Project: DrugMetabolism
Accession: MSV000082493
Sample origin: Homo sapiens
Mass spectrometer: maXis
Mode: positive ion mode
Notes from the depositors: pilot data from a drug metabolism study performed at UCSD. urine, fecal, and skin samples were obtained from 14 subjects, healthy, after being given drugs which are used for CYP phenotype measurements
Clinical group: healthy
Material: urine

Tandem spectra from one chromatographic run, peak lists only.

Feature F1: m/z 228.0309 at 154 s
123.0418 34
135.0385 34
145.0999 39
145.9289 39
149.0347 36
152.0132 41
153.0523 33
163.9283 50
167.0660 999
168.0436 39
168.0720 101
169.0462 31
177.0550 70
177.9923 227
180.0123 33
180.0657 180
181.0577 58
185.9422 29
186.0173 31
191.0990 70
195.0651 29
196.0556 36
205.1349 62
209.0785 254
209.1180 34
210.0193 204
210.0790 34
211.0268 227
212.0179 34
212.0821 53
214.0529 34
216.0516 62
228.0304 850

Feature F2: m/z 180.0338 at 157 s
105.0286 56
114.9270 66
150.0491 46
164.9968 111
167.0471 83
167.0944 96
180.0327 999

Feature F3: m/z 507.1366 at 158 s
117.0599 67
153.0708 64
182.0826 124
189.0534 81
191.0698 108
214.0750 74
229.0517 71
231.0580 77
263.0990 87
268.1420 111
283.0995 114
283.1950 81
297.0883 91
298.1188 999
299.1266 252
300.1298 118
303.0370 84
312.1208 77
313.1426 673
321.0580 67
330.1411 67
330.1896 128
345.1107 71
346.0966 67
373.2238 71
381.8532 121
390.1060 71
403.1350 101
417.0264 71
437.1511 71
446.0755 77
451.1555 71
496.8747 114
504.1390 87
505.2030 91
507.1382 831

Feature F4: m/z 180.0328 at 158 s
142.0366 83
165.0054 112
165.1850 55
166.0160 86
167.0048 50
180.0345 999

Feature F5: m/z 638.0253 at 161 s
86.0893 52
145.0532 67
159.1084 131
209.0756 40
214.0838 51
232.0919 81
285.1437 50
303.1690 47
313.1404 104
331.1562 65
332.1579 54
333.1480 48
337.1056 39
416.2446 63
442.2703 41
444.2436 127
445.2498 42
451.1079 43
456.7370 35
465.7325 56
486.3088 119
487.3028 75
543.3218 138
575.1837 144
576.2001 35
609.0084 53
613.3770 90
613.8804 67
614.3621 39
632.0283 196
632.3652 187
633.0247 47
633.3582 58
638.0237 999

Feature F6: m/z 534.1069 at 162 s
201.0883 42
211.1435 60
218.1144 60
219.0909 54
235.0414 63
235.0651 63
255.0435 50
260.0457 44
265.1404 42
269.0941 44
292.0417 54
297.0619 52
298.1188 48
299.0481 44
311.0590 96
312.0578 121
313.0560 44
327.1216 60
340.0650 544
341.0651 133
342.0565 129
343.0635 119
358.0764 417
358.1238 81
359.0864 160
360.0748 86
361.0829 48
361.1675 67
362.0080 61
362.0884 63
362.8233 52
372.6537 58
377.1267 54
392.9357 48
417.0947 44
534.1033 999

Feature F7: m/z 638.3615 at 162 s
141.1019 91
145.0574 217
232.0879 164
254.1437 78
285.1547 97
303.1660 180
313.1499 224
329.7149 81
331.1544 211
332.1674 70
336.6928 73
338.1100 120
442.2629 86
444.2346 110
482.9702 73
486.2972 214
501.3430 84
507.2260 73
515.2709 81
526.3259 76
543.3182 224
557.8193 84
561.8439 81
570.5720 102
571.8228 81
572.3066 123
575.1818 76
577.1883 76
595.3247 84
596.9785 76
598.4739 84
613.3768 193
620.8336 86
627.3234 73
632.0251 78
638.3574 999

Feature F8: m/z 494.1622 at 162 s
149.0568 24
152.0875 183
153.0940 33
181.0918 36
183.0999 35
203.0702 53
209.1108 31
229.0822 24
241.0619 23
242.1167 26
257.1533 44
269.1062 36
270.1558 31
271.1153 42
271.1706 30
281.1400 39
282.1610 63
285.1434 471
286.1465 55
299.1105 23
300.1148 29
300.1652 869
301.1183 36
301.1701 95
303.1564 61
312.1456 29
316.0655 30
319.1089 24
322.1133 30
331.1187 45
332.1360 47
357.2419 45
402.6585 25
473.0564 25
474.3445 30
494.1601 999

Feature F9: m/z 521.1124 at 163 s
177.1702 33
224.1079 42
234.0437 56
243.0248 40
245.0541 58
265.1493 30
267.0528 40
298.0672 32
299.0497 33
300.1749 50
300.9216 36
325.0547 38
327.0676 46
329.2060 37
339.1773 33
340.0580 34
342.0810 32
343.0804 38
344.0719 111
345.0775 508
345.1707 45
346.0843 156
347.0656 44
348.0787 49
352.9581 38
356.0342 32
398.8004 33
416.9374 41
471.7708 32
490.1812 36
493.0118 37
518.1136 120
519.1088 71
519.1388 45
519.2870 56
521.1144 999

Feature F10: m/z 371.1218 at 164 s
107.0808 36
141.0128 86
149.1269 36
151.0973 50
157.0969 43
176.1148 41
188.0688 126
190.0813 999
191.0843 128
193.0466 47
203.1112 38
204.0254 241
205.0340 74
205.0670 77
220.0330 261
220.9427 43
221.0287 956
222.0270 47
223.0334 45
243.1394 47
247.1372 68
266.1404 52
271.2177 54
294.1148 47
295.0456 40
298.1133 112
307.1287 41
313.1451 112
331.1311 41
341.0852 43
349.0021 40
353.1187 90
355.1647 47
369.1499 121
369.3041 68
371.1229 905

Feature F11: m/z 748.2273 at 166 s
162.9857 57
184.0307 49
190.0810 277
191.0913 49
220.0370 49
221.0273 96
244.1000 54
249.1037 54
282.0337 67
309.1754 49
312.1541 57
314.1693 54
345.2154 52
363.0775 62
363.1183 59
369.1489 57
371.1238 999
373.1162 72
381.0741 49
391.1550 57
400.0935 559
422.0690 62
447.1122 49
480.1432 49
512.1546 64
518.2175 49
549.1597 59
581.1477 59
621.0606 57
624.9770 52
644.0091 79
648.8881 69
675.2880 54
693.5538 69
702.6641 104
705.2834 52

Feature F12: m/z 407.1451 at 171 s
177.1126 21
195.1337 45
202.0748 43
213.1007 39
231.1112 999
232.1136 124
233.0249 50
233.1503 88
304.8574 22
318.1165 26

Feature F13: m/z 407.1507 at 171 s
93.0651 34
95.0792 31
109.0593 30
112.0694 32
123.0435 37
131.0460 34
131.0839 29
139.0707 26
147.1156 47
175.0104 27
203.0710 26
204.1109 25
205.1097 39
213.1053 26
217.1484 24
229.0842 35
231.1121 999
232.1114 172
233.0258 162
233.1173 46
234.0338 88
253.1152 29
271.2047 30
273.1441 39
274.1394 54
276.0809 39
283.0215 24
294.0807 62
318.1133 103
322.0711 116
323.0790 41
335.1239 24
371.0502 24
372.1538 26
390.0764 27
390.1346 26

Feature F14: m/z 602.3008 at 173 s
109.0216 27
126.0494 24
127.0550 35
138.0509 135
139.0552 23
144.0645 59
168.0626 187
186.0721 235
187.0770 37
187.1401 33
204.0856 999
205.0900 97
206.0948 21
222.0957 174
283.2411 79
381.2046 22
485.1432 22
602.2930 27

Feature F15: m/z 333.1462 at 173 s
79.0481 10
87.0506 9
120.0774 61
136.0732 34
149.0583 44
150.0589 13
150.0880 124
151.0607 14
151.0935 44
152.0876 157
153.0928 18
153.1255 12
164.0192 10
168.1002 43
169.1098 9
175.1142 9
182.0609 307
183.0629 42
184.0595 32
185.1152 9
191.9949 14
198.0114 10
255.1503 10
268.0945 17
269.1379 12
283.1244 13
285.1447 18
287.2142 10
297.1279 11
299.1573 29
300.1637 96
301.1680 19
313.2221 14
331.1319 86
331.2296 71
333.1446 999

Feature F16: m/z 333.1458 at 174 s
120.0751 23
130.0486 12
137.0265 13
137.0640 16
139.0762 8
149.0562 117
150.0647 10
150.0871 135
151.0968 70
152.0864 83
153.0914 17
166.0307 8
168.1011 27
171.1354 10
181.0505 9
182.0617 351
183.0666 47
184.0564 12
186.0952 8
198.1342 9
239.1788 8
269.1414 8
271.2121 11
272.1455 11
283.2112 8
291.1211 16
292.1224 13
298.1431 9
299.1681 8
300.1667 96
301.1697 39
313.2183 11
316.1109 14
331.1309 131
331.2307 32
333.1453 999

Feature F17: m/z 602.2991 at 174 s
126.0527 115
132.0859 54
137.1286 39
138.0100 44
138.0503 148
168.0634 138
186.0739 299
204.0847 999
205.0871 42
222.0925 124
250.9321 39
265.1970 39
271.1691 66
281.0268 42
283.2355 104
284.2419 50
287.0805 35
295.2215 41
298.1164 36
313.2141 66
321.1344 39
331.2251 115
333.1477 41
333.9507 55
349.2441 58
381.2269 52
412.3036 36
427.2081 39
479.1167 36
490.2013 38
502.0127 49
513.7355 36
555.1063 36
564.2006 41
588.6901 49
602.2926 58

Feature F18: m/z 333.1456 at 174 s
120.0752 39
121.0804 8
143.0693 10
149.0563 99
150.0873 66
151.0690 10
151.0966 56
152.0862 90
153.0804 9
166.0310 18
168.1018 35
171.1413 8
175.1455 9
182.0616 301
183.0617 32
184.0680 17
195.0936 8
206.0086 9
219.0478 10
231.1144 11
251.0013 8
253.1089 8
256.0215 10
263.0890 9
264.0965 10
283.1244 8
285.1374 13
299.1606 10
300.1266 10
300.1649 79
301.1700 17
315.1223 14
316.1066 14
331.1290 219
331.2276 25
333.1459 999

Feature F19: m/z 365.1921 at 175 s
82.9338 93
123.0042 71
123.0767 196
136.0694 93
141.0130 87
147.1167 196
153.1178 74
159.1194 93
164.9272 102
171.0754 90
176.1561 71
180.0466 71
182.0482 133
183.0684 133
211.1490 71
213.1323 71
219.0810 155
227.1080 78
254.2104 74
255.1588 74
269.1866 214
285.1457 105
287.1134 78
295.2001 84
302.1732 71
304.1493 71
311.1927 102
313.2150 168
317.1840 217
321.0416 81
328.1953 74
331.2278 236
332.1711 84
339.0037 74
349.0531 90
365.1939 999

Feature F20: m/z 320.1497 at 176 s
125.0924 53
157.0769 66
171.0424 76
175.0738 82
181.0885 87
195.1364 53
203.0663 999
204.0723 310
218.9934 68
246.1579 74
248.0680 53
248.9638 79
258.0594 66
259.0628 82
259.1179 63
275.0993 68
276.0539 45
277.0791 68
288.9584 84

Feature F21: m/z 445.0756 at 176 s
83.0133 30
95.0829 27
117.9886 28
151.0959 61
153.1302 32
154.9437 32
182.0611 999
183.0648 106
189.0536 34
193.1187 35
205.1234 25
213.1638 33
217.0369 26
235.1350 26
235.1666 34
244.0927 30
253.1772 90
269.0811 37
269.1441 28
269.1720 35
279.2018 28
285.1433 51
300.1646 73
301.1690 105
309.1772 33
313.0884 27
331.1311 47
358.1178 33
360.0102 28
365.1169 441
366.1163 68
371.0310 31
382.8941 26
387.1579 28
396.6658 43
412.0631 33

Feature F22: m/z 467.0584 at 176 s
147.1134 24
152.0869 57
163.1507 29
175.0760 31
187.0373 25
203.0682 616
203.1990 24
204.0476 41
204.0689 52
205.0730 30
232.9920 27
234.0316 24
256.1282 34
266.0412 26
275.0459 29
285.1292 25
288.1594 999
289.1595 361
290.1630 56
291.1565 31
293.1707 71
300.1676 35
301.1741 26
323.1543 72
324.1610 47
331.1285 51
332.1403 50
345.1348 65
367.1518 34
388.0843 31
432.2146 37
446.1345 25
464.1896 516
465.1959 298
465.2482 39
467.0593 89

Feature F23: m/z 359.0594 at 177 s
98.9801 36
123.0215 56
141.0165 22
146.0645 22
155.0862 26
161.0981 31
177.9993 24
185.1150 26
195.0450 27
203.0612 71
212.0389 29
218.0798 32
219.1151 38
221.1574 27
225.1041 22
237.1450 28
238.0652 23
245.0390 25
260.0952 35
261.0216 23
273.0594 125
274.0594 44
285.0952 28
288.1583 23
297.0569 89
299.0873 27
309.0746 26
315.0797 33
316.0880 26
317.0688 47
333.1490 23
335.0439 24
340.0963 25
343.2025 24
357.2552 26
359.0588 999

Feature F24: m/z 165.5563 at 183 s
100.0569 519
111.0396 659
121.0984 480
122.9947 380
125.0522 999
127.0512 699
142.0495 699
143.0431 500
143.9743 440
147.0610 539
155.0494 639
156.8692 320
157.0717 579

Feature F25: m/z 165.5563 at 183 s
109.0479 448
122.0324 517
124.0839 310
125.0540 999
125.9433 362
125.9808 689
126.0595 465
133.0503 379
138.0084 431
142.0588 344
148.0682 551
157.0358 431
157.0741 379

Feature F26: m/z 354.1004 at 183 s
86.0930 32
123.0322 29
152.1059 22
161.0537 24
171.0396 44
189.0513 274
190.0556 58
269.0078 31
273.1328 39
274.1432 999
275.1474 199
276.1463 38
354.1001 941

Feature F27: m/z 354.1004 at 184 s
86.0898 19
161.0580 28
189.0515 222
190.0580 18
269.0125 17
273.1395 54
274.1426 675
275.1464 168
276.1470 20
354.1016 999

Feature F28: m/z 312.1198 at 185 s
85.0231 283
121.0973 55
123.1110 22
131.0331 20
131.0796 35
133.1015 23
137.0912 33
144.0976 76
149.0560 70
149.0925 50
151.1081 39
164.0059 20
167.1024 30
195.1002 35
229.0557 39
230.0624 46
230.0815 34
243.0836 39
244.0776 51
251.0944 35
251.1272 239
252.1324 33
253.1333 31
269.0888 27
270.0755 22
271.0935 26
276.1400 22
277.1486 28
283.0961 23
285.1067 23
286.0515 27
289.2176 25
295.0877 35
299.1122 26
310.2013 789
312.1196 999

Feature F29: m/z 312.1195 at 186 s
85.0234 322
86.0322 24
121.0932 31
144.1010 35
149.0558 58
167.1039 26
232.0668 22
251.0851 21
251.1264 136
252.1285 63
277.1478 27
310.2008 999
312.1193 705

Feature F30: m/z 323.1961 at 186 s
75.0918 30
164.0342 91
171.1173 32
190.0441 40
196.0185 37
199.1106 72
212.0910 38
213.1245 94
213.1608 38
215.1365 40
222.9151 35
227.0663 30
227.1413 91
241.1612 34
258.0958 38
264.9949 56
265.9789 26
272.2043 26
279.0089 70
283.0108 29
287.2209 26
288.2394 30
291.0855 51
294.1781 35
295.1142 34
303.0672 27
321.0937 35
321.1640 77
323.1954 999
